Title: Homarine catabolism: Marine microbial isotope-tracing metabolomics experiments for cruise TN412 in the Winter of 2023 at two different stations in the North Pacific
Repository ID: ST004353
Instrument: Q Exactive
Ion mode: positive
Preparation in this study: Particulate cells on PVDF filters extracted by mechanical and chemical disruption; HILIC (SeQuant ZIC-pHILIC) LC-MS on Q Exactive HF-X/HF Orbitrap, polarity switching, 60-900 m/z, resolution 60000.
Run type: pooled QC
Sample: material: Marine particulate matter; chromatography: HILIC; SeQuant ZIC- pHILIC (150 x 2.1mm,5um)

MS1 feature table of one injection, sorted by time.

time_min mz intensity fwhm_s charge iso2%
12.64 250.051 6.6e4 12 - -
12.64 284.295 5.8e4 68 - -
12.64 106.069 5.7e4 9 - -
12.64 85.029 4.6e4 10 - -
12.64 213.054 4.4e4 11 - -
12.64 107.071 4.3e4 10 - -
12.64 107.066 3.7e4 12 - -
12.64 82.066 3.5e4 9 - -
12.64 234.002 3.4e4 11 - -
12.64 134.057 3.2e4 10 - -
12.64 163.076 3.2e4 19 - -
12.66 135.067 2.5e5 11 - -
12.66 151.071 2.3e5 8 - -
12.66 88.058 2.2e5 9 - -
12.66 131.047 2.1e5 10 1 -
12.66 136.064 1.8e5 7 - -
12.66 192.024 1.8e5 12 - -
12.66 152.074 1.7e5 12 - -
12.66 153.071 1.7e5 11 - -
12.66 152.068 1.3e5 10 - -
12.66 227.034 7.5e4 8 - -
12.66 317.083 6.6e4 7 - -
12.66 361.047 5.8e4 7 - -
12.66 307.007 4.6e4 12 - -
12.66 134.063 4.6e4 13 - -
12.66 165.051 4.0e4 12 - -
12.66 131.034 3.4e4 8 - -
12.66 383.400 3.0e4 63 - -
12.67 285.145 3.1e5 11 2 -
12.67 211.057 3.0e5 10 - -
12.67 89.055 2.0e5 10 - -
12.67 291.029 9.2e4 13 - -
12.67 527.159 6.0e4 11 - -
12.67 198.085 5.9e4 8 - -
12.67 270.148 5.6e4 23 - -
12.67 135.061 4.4e4 7 - -
12.67 177.106 3.4e4 9 - -
12.69 233.039 2.9e5 12 - -
12.69 252.083 1.6e5 11 1 25
12.69 398.042 8.3e4 13 - -
